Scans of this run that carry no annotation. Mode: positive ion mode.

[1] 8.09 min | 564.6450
major (15-100%)	564.642
minor (0-15%)	282.283	562.641	197.103	256.307	255.120	284.321	140.073	480.146	352.212	339.166	326.093	209.086	127.113	561.604	283.265	179.102	264.227	354.362	501.351	185.044	298.312

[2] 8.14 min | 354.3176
major (15-100%)	117.074	131.088	99.067	113.080	147.086	97.050	121.068	118.075	97.106
minor (0-15%)	331.298	295.280	313.290	132.095	149.098	95.019	101.044	109.107	145.107	135.084	314.295	191.150	181.142	145.069	209.169	141.112	115.061	285.254	119.087	133.083	169.143	95.086	149.073	135.066	96.037	173.138	283.241

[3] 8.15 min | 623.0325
major (15-100%)	540.006	623.032	477.989	558.018	475.993	393.970	455.985
minor (0-15%)	415.972	413.975	331.954	541.008	351.960	289.943	457.984	353.956	269.937	373.964	478.992	290.927	395.966	287.946	291.934	125.995	329.956

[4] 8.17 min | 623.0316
major (15-100%)	623.032	540.006	477.989	558.017	475.992	393.970	455.988
minor (0-15%)	413.975	415.972	331.953	541.008	351.960	457.982	289.944	478.987	171.015	353.955	559.022	329.959	291.937	290.927	395.966

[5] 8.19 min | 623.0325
major (15-100%)	540.006	623.033	477.989	558.016	393.970	475.993	455.987
minor (0-15%)	415.973	413.976	541.009	331.953	351.960	289.942	457.982	353.958	559.023	291.939	333.950	287.948	171.015	290.929	478.990	395.964	352.944

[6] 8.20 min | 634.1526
major (15-100%)	634.151
minor (0-15%)	223.063	287.005	357.065	358.068	301.062	225.059	300.063	224.062	299.064	361.024	359.062	302.060	362.032	227.038	356.065	285.005	288.012	375.088	286.015	355.068	305.013	306.024	372.108	303.023	374.090	228.055	304.022	289.009	373.090	226.041	363.023	376.074	284.031	360.072	329.237

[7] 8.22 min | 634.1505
major (15-100%)	634.150
minor (0-15%)	287.008	358.070	223.063	357.068	329.241	376.082	356.071	299.064	355.064	225.045	226.048	301.058	359.067	300.061	227.045	361.041	224.064	285.009	305.019	631.470	372.099	167.060	169.048	373.098	374.089	288.011	286.005	493.413	362.014	359.025	362.041	302.058	306.023	169.078	305.262

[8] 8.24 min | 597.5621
major (15-100%)	597.555	345.281	131.091	117.074
minor (0-15%)	313.295	121.067	117.040	579.547	314.290	145.111	346.290	98.108	282.277	439.847	287.015	245.224	332.302	139.091	163.045	220.068	321.257	177.171	237.113	289.003	413.996	113.098	149.102	137.098	311.294	345.979	281.234	321.193	579.444	238.124	331.306	343.264

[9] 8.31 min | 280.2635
major (15-100%)	280.264
minor (0-15%)	219.054	149.023	126.090	178.077	97.009	207.111	239.874	178.050	148.087	209.190	153.065	191.141	142.064	239.096	278.204	155.090

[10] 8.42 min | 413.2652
major (15-100%)	413.265	301.140	189.016	302.142
minor (0-15%)	190.020	133.105	137.136	233.231	301.105	306.275	411.336	294.921	130.071	155.095	260.133	146.109	303.143	165.128	217.085	153.004	131.092	155.023	354.794	319.151	205.087	159.117	171.001	202.121	175.120	176.117	185.138

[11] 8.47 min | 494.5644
major (15-100%)	494.564
minor (0-15%)	284.317	177.095	200.043	300.324	406.232	492.395	171.021	407.306	138.065	291.118	224.209	192.909	307.116	184.900	125.118	284.803	455.374	105.073

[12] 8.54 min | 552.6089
major (15-100%)	550.624	552.603	296.331	282.280	299.307	280.268
minor (0-15%)	534.602	324.358	283.286	511.301	287.164	324.247	300.311	97.100	284.330	297.282	164.926	217.116	125.084	127.118	355.067	233.113	267.268	239.229	535.529	299.057	297.343	549.403	532.589	298.272	549.596	224.066	227.086	285.004	298.341	317.081

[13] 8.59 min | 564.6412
major (15-100%)	564.642
minor (0-15%)	282.278	310.311	311.306	562.630	312.364	109.110	327.338	195.107	281.297	152.119	286.838	183.176	182.954	309.336	331.212	282.249	283.259	559.437	271.312	299.359	338.104	460.209	312.336	327.123	199.156	225.211

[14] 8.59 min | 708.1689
major (15-100%)	708.172
minor (0-15%)	357.065	374.106	355.069	373.096	224.064	431.085	372.099	356.064	358.070	223.062	663.448	302.055	300.067	432.083	299.083	239.099	225.063	371.107	664.450	430.080	359.028	167.058	375.097	167.123	301.052	361.032	607.529	355.018	287.004	285.005	251.122	449.140	297.084	303.025	359.067

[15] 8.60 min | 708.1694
major (15-100%)	708.167	299.063
minor (0-15%)	301.061	357.067	361.024	358.067	224.064	300.058	286.007	355.066	302.065	225.062	362.022	359.070	374.104	359.023	356.067	226.066	360.032	168.058	363.029	287.009	430.099	169.051	303.013	495.269	268.999	109.100	227.050	307.013	300.089	432.084	97.068	285.017	607.385	431.077

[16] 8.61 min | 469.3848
major (15-100%)	469.381
minor (0-15%)	272.294	340.386	227.224	338.380	240.235	422.224	120.088	134.036	109.101	161.141	206.087	356.386	247.995	366.264	307.290	245.117	343.086	255.080	423.271	192.063	101.062	118.975	210.153	311.226

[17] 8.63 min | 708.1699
major (15-100%)	708.169	357.068
minor (0-15%)	356.070	223.064	301.058	361.026	358.066	299.060	355.073	225.062	300.062	302.061	359.034	285.011	224.065	360.026	373.095	287.007	167.058	431.080	226.044	286.013	374.094	372.102	362.024	375.076	288.009	371.093	363.025	433.078	376.081	297.084	432.090	227.040	298.076	430.089

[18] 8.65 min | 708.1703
major (15-100%)	708.173	357.067	356.074
minor (0-15%)	223.066	301.065	302.061	358.072	299.064	359.027	224.068	355.079	361.024	360.033	300.060	432.085	227.042	362.022	167.056	359.071	363.030	225.045	551.320	286.007	304.019	287.004	607.399	133.106	375.077	303.025	305.013	303.052	373.079	149.051	372.105	360.066	228.048

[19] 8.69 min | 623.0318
major (15-100%)	540.007	623.032	477.990	558.017	475.993	393.970	455.987	415.973	413.977
minor (0-15%)	541.007	331.954	351.960	289.946	457.982	373.963	478.988	333.950	290.928	269.938	291.936	287.948	395.968	329.959	559.020	349.964

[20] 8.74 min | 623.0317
major (15-100%)	540.006	623.032	477.988	558.018	475.993	393.970	455.988
minor (0-15%)	413.976	415.972	541.009	331.952	351.960	457.984	289.944	373.963	559.021	353.957	287.949	395.967	478.986	291.940	391.973	333.951	274.932	349.964	269.938	329.958	290.928	311.949

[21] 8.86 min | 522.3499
major (15-100%)	310.111	268.300	520.583	270.313	141.093	253.044	254.047	309.113	442.806	296.330	231.052	272.295	520.534	366.167	468.527	223.138	125.099	363.273	137.067	240.269	153.111	271.328	298.337	209.103	355.091	232.244	377.163	279.114	432.313	193.073

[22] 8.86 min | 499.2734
major (15-100%)	499.272	171.017
minor (0-15%)	300.324	497.346	156.020	173.013	497.301	163.148	191.181	217.115	385.145	381.806	433.200	282.321	393.310	172.008	152.998	157.024	496.389	497.226	150.061	291.223	301.300	333.164	336.968	343.367

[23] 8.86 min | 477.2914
major (15-100%)	253.043	309.104	365.167
minor (0-15%)	254.046	147.118	271.051	310.109	327.116	171.017

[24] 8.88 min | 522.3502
major (15-100%)	520.581	270.308	225.042	123.050	252.884	325.108	223.062	173.013	226.038	253.041	280.161	494.053	235.120	459.413	161.096	254.048	202.172	241.993	519.450	384.945	271.324	316.141	436.483

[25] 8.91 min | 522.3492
major (15-100%)	520.580	299.061	270.322	520.319	115.075	506.295	309.106	181.079	455.312	480.476	444.340	467.372	190.893	155.014	167.051	421.236	297.303

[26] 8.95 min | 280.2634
major (15-100%)	280.264	219.057
minor (0-15%)	201.045	138.100	97.068	234.080	163.148	95.050	193.103	98.062	199.099	119.003	189.083	220.053	166.991

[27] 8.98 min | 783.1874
major (15-100%)	781.188	783.185	184.073
minor (0-15%)	302.059	373.098	299.063	357.068	358.064	359.070	225.048	167.057	468.372	363.025	285.011	361.036	149.058	131.089	277.216	356.078	552.505	780.959	360.021	452.082	305.027	167.107	237.220	245.144	355.084	431.025	374.080	284.812	315.282	223.065	286.974	364.003	253.153

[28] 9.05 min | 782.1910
major (15-100%)	782.189	357.071	299.062	355.070	360.032	361.024	356.067	301.062	358.067	225.060
minor (0-15%)	223.066	224.061	373.102	167.059	362.028	300.062	359.024	286.009	285.003	184.073	359.069	375.082	467.380	298.082	417.051	302.061	305.026	431.075	432.090	120.975	363.021	227.040	303.021	287.005	430.090	374.096

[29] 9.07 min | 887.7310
major (15-100%)	757.592	758.604
minor (0-15%)	759.617	551.502	869.749	700.439	575.507	220.148	207.103	602.428	885.583	574.373	853.846	312.065	659.529	319.225	505.350	237.104	560.360	587.309	601.405	754.551	168.184	255.041	217.101	552.514	665.522	255.174	403.175	759.553	740.710	205.995	330.855	359.211	479.367	226.874

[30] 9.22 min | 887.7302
major (15-100%)	757.600	758.605	887.737	207.098
minor (0-15%)	501.364	869.733	759.607	195.097	335.168	551.497	263.242	629.443	489.345	502.359	870.728	215.145	337.235	574.489	351.268	577.511	645.508	391.290	631.491	758.535	115.079	268.007	575.381	438.221	341.156	686.602	771.597	531.320	701.598	491.334	492.311	745.602

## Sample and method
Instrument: impact
Sample: run type: blank
Data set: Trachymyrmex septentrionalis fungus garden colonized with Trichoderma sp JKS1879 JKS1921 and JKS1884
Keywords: Fungus garden, Trichoderma
Repository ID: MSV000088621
